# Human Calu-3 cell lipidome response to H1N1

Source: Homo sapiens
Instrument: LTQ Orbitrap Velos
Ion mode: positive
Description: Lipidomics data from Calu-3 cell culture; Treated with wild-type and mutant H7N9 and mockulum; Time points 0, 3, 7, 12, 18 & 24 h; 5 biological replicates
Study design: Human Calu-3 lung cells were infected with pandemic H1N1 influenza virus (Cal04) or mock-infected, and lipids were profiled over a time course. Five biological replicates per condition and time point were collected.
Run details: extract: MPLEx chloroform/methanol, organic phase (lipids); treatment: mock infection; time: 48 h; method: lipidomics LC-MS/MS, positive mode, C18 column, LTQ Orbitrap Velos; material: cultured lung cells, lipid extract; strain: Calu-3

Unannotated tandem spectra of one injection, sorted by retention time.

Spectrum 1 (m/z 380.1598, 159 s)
main peaks: 160.0405 176.0681 | other peaks: 114.0357 148.0406 189.0665 233.0560 335.1015

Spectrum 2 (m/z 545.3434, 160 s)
main peaks: 110.0699 114.0898 410.8469 499.7777 509.7726 | other peaks: 103.0378 133.0840 228.1566 260.7596 276.8122 285.1312 286.8080 303.1409 341.2391 375.1602 420.8421 435.3267 481.7662 519.7700 522.7928

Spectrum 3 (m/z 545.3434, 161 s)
main peaks: 380.1714 504.7576 527.3109 528.2310 536.9789 538.5850 539.2990 | other peaks: 303.2092 357.3049 398.2592 403.1827 432.4529 482.2135 487.3148 488.9855 496.4503 498.1657 500.2719 501.2720 502.4393 508.1567 509.2760 510.4256 526.3354 530.4413 532.8839 535.9547 539.9708

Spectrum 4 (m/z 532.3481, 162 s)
main peaks: 375.1673 431.2286 487.2904 | other peaks: 319.1052 532.3479

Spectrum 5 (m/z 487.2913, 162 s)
main peaks: 375.1671 | other peaks: 319.1051 431.2283

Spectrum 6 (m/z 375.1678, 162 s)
main peaks: 263.0433 319.1050 375.1671

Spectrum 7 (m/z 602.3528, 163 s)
main peaks: 414.3257 487.4195 584.3109 585.3677 | other peaks: 213.1217 227.1704 397.3977 407.4384 408.2925 413.2379 415.3705 431.4044 432.3250 453.7428 456.4906 465.3647 539.4062 549.4259 552.0863 557.8411 566.4782 567.5545 572.1656 592.8990 595.6266 596.6978 597.3542 598.0477

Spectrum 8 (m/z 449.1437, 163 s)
main peaks: 337.0193 393.0815 | other peaks: 147.1149 163.0134 175.0131 260.9890 449.1433

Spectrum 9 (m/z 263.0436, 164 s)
main peaks: 116.1422 217.1689 245.1557 | other peaks: 118.1244 137.1416 149.1943 165.0346 193.1151 205.2151 219.1417 220.1089 221.0735 221.9454

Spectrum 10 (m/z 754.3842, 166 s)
main peaks: 136.0600 268.1007 | other peaks: 97.9652 280.0277 319.0917 375.1469 381.0619 562.0881 667.5649 697.1631 746.2050

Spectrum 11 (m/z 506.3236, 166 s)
main peaks: 376.1714 377.1733 433.2353 | other peaks: 99.0012 108.0431 114.0899 189.8586 230.7660 320.1096 321.1107 328.0218 343.7152 349.0723 350.1242 375.1656 413.6764 432.2348 489.2967 490.8975

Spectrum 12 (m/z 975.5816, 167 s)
main peaks: 375.1673 376.1709 377.1734 431.2284 432.2318 | other peaks: 263.0439 319.1051 320.1088 321.1130 433.2350 487.2922 488.2940 489.2955

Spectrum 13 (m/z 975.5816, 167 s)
main peaks: 375.1359 376.1072 431.2059 432.2368 433.3091 487.2859 488.3151 489.2704 | other peaks: 262.9561 264.0114 319.1374 320.1230 377.1020 957.5287

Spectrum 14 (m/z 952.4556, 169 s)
main peaks: 933.9912 934.8198 935.4650 | other peaks: 267.0487 393.2418 423.2701 466.2758 488.3529 504.2697 511.4352 613.2220 618.9302 731.5796 732.3715 786.6871 788.9105 815.5647 847.7310 871.5795 880.9059 890.6854 897.1079 907.6615 916.8536 917.4976 932.5607 938.8219 943.8207

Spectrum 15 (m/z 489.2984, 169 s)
main peaks: 376.1708 377.1733 | other peaks: 263.0323 319.1038 320.1089 321.1116 375.1634 431.2195 433.2364

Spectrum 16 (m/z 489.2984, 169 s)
main peaks: 432.2577 433.2476 | other peaks: 376.2112 377.1372 431.2553

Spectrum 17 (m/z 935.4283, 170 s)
main peaks: 375.1511 431.1811 487.3203 | other peaks: 319.0518 393.1290 449.1860 917.6481

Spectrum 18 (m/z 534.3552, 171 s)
main peaks: 376.1708 377.1729 432.2318 433.2350 | other peaks: 114.0895 320.1085 321.1108 375.1666 431.2266 488.2958 489.2961

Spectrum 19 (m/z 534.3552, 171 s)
main peaks: 489.3263 | other peaks: 432.2768 433.2505 488.3237

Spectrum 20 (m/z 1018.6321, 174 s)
main peaks: 963.3501 974.8489 1000.3207 1001.7422 1004.3838 1009.3318 | other peaks: 532.1719 569.2921 571.1521 673.3779 740.5353 758.6211 767.5068 771.7245 831.6884 887.5419 893.2781 896.0906 901.3359 926.7799 937.5416 942.5500 944.8784 954.5630 975.7383 981.9525 982.6975 1010.3663

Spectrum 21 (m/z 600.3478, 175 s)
main peaks: 543.2576 544.3168 583.4954 | other peaks: 221.1040 257.2539 338.1648 343.0789 370.1195 418.0659 488.4025 502.4012 526.0602 556.1411 558.2720 564.6765 573.3486 578.1102 580.1646 582.3946 591.2005 595.1446

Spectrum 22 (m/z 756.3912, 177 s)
main peaks: 268.0995 269.1364 270.0924 652.5580 693.3649 737.5226 738.4989 739.3174 | other peaks: 387.8598 392.2867 402.8601 480.2798 619.6450 631.8187 654.3099 668.5878 675.3121 683.7646 690.8854 699.8185 701.2983 708.0952 711.6643 712.3281 721.6644 723.3927 740.1300 747.0344

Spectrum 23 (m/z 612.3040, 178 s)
main peaks: 375.1668 431.2282 | other peaks: 126.0202 319.1049 355.0655 357.0635 487.2896

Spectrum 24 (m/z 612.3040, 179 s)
main peaks: 487.2606 554.3099 | other peaks: 330.0250 355.1466 357.0869 431.3188 452.0686 460.1374 465.3949 476.3216 478.2284 486.1602 488.0351 488.9566 494.2320 495.7342 524.3934 528.0882 551.2428 556.3776 567.2250 570.2855 578.5237 584.1445 592.1447 594.4584 597.1566 604.1718

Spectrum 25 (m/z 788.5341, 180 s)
main peaks: 184.1022 603.6339 770.6509 | other peaks: 350.3878 364.1145 416.7067 427.2074 523.3530 529.1963 602.5837 604.6062 605.6320 647.6575 655.3796 665.2477 673.6204 677.4230 690.6880 711.6416 736.4259 744.8387 752.3647 753.4003 754.8387 757.0884 764.6360 771.5330 776.9943

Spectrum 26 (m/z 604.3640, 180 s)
main peaks: 116.0691 117.0723 118.0847 375.1672 | other peaks: 93.0686 95.0843 97.0999 103.0375 107.0843 109.0997 111.1155 114.0897 118.0731 121.0995 123.1153 133.0843 135.1151 149.1302 265.2480 431.2281

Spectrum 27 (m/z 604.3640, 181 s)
main peaks: 265.3028 487.3350 586.3073 587.2596 592.0856 598.3888 | other peaks: 180.1671 247.2946 248.2082 263.2195 264.2224 268.2825 301.3359 348.2348 431.2735 435.2109 454.0149 461.2856 475.2405 481.4887 514.1770 529.0393 532.3028 541.5211 544.9865 572.2930 576.2394 596.9696

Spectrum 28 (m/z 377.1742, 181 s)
main peaks: 265.0487 320.1087 321.1111 377.1725 | other peaks: 156.1361 243.0842 244.9928 263.0438 264.0466 270.2388 319.1035 321.0247

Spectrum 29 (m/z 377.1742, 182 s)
main peaks: 320.2275 321.0981 | other peaks: 177.1646 195.1610 209.1964 227.1866 243.1402 264.0367 264.9789 270.1993 279.2525 319.3917 333.3141 341.1588 359.2798 360.2300

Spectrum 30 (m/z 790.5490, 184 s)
main peaks: 605.6497 772.5825 | other peaks: 184.1414 185.0671 185.9513 271.1345 372.3675 398.2814 408.3739 460.4567 508.0783 517.5506 519.3752 533.4532 587.5944 601.6443 604.6443 607.3068 612.6121 620.4927 650.2435 657.7164 665.4906 669.5583 730.4222 755.8175 764.0743 773.5525

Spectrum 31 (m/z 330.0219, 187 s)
main peaks: 252.0393 253.0450 254.0056 263.1364 270.1911 285.1380 298.1851 311.3283 312.2213 313.0794 | other peaks: 123.0442 135.0516 167.1269 174.1400 175.1669 229.2177 236.0653 238.2444 242.1641 266.2766 267.0960 271.2124 282.2367 284.2180 288.1757 295.1526 299.1342 314.1647

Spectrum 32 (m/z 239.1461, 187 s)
main peaks: 133.0842 | other peaks: 123.0426 151.0944 177.1096 179.0677 195.1200 196.0940 221.0678 239.1457

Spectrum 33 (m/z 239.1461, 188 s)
main peaks: 89.0643 133.0102 177.0428 | other peaks: 150.9924 179.0557 195.1309 221.0448

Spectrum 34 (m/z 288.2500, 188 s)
main peaks: 106.0849 107.0882 228.2006 | other peaks: 97.0636 104.9912 121.0269 177.0657 179.0696 227.1971 257.1101 271.1663 271.2418

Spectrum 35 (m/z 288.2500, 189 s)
main peaks: 106.1258 107.1449 228.2368 257.1628 271.2351 | other peaks: 131.1013 153.0506 185.1537 188.9583 201.1742 202.0875 205.1158 207.1045 215.1979 219.2547 223.1076 227.2743 229.1887 231.1593 233.2028 243.2563 245.1594 247.1164 253.1315 261.1413 272.1700 273.1666

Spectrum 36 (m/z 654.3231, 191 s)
main peaks: 453.9424 506.2747 522.1541 572.0157 586.1215 587.0869 590.9045 598.7197 636.4608 | other peaks: 170.9351 382.0585 423.2864 507.0603 513.8563 562.3277 565.1407 573.4146 625.8096 642.3607

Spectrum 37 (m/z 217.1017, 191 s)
main peaks: 134.9735 155.1957 173.0561 185.0847 189.1258 199.0770 | other peaks: 89.1213 129.1482 143.9635 171.0188 198.1548

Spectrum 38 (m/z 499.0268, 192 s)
main peaks: 104.9913 171.0197 186.9933 | other peaks: 253.0218 268.9954

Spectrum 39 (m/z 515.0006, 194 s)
main peaks: 104.9912 186.9930 268.9951

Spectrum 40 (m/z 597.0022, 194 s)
main peaks: 104.9910 186.9927 268.9946

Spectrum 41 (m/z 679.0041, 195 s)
main peaks: 186.9928 268.9949 | other peaks: 104.9911 350.9946

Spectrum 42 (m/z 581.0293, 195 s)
main peaks: 104.9911 186.9928 268.9948 | other peaks: 128.9521 171.0193 253.0211

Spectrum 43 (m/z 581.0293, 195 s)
main peaks: 417.0413 433.0103 499.0366 | other peaks: 269.0498 515.0632 537.2037

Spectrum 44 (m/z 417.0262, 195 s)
main peaks: 104.9912 186.9929 | other peaks: 171.0193 221.0155 280.0887

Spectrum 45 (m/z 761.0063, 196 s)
main peaks: 186.9926 268.9948 | other peaks: 104.9912 106.8851 184.0705 269.2127 284.9678 350.9983 365.0165 417.0108 473.0769 629.9285 730.6201

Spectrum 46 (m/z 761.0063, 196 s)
main peaks: 596.9973 679.0359 717.0293 | other peaks: 433.1339 515.0470 596.1321 612.8945 678.3169 680.0756 685.1780 700.6204 703.1388 709.5311 722.9606 738.7661 739.3822

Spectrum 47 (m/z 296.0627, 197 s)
main peaks: 104.1059 236.9894 296.0623 | other peaks: 214.0035

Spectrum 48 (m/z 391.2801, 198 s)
main peaks: 149.0214 280.0884 | other peaks: 128.9519 144.9256 144.9827 167.0317 221.0160 226.9851

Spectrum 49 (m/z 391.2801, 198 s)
main peaks: 113.0524 148.9631 260.9625 279.1042 | other peaks: 71.0785 166.9781 226.9206 280.0903 301.9962 309.0165 346.8801 374.1862

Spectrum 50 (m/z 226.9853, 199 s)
main peaks: 144.9062 191.1736 209.0869 | other peaks: 63.0327 85.0422 121.0165 141.1193 157.1145 159.9774 163.1796 167.0924 169.1440 181.1426 183.0379 185.0984 195.0746 209.9804

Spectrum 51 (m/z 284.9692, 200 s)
main peaks: 202.9074 | other peaks: 120.8783 226.9552 228.8577 239.2663 240.9850 243.2098 253.1019 266.1218 267.1767 268.2274
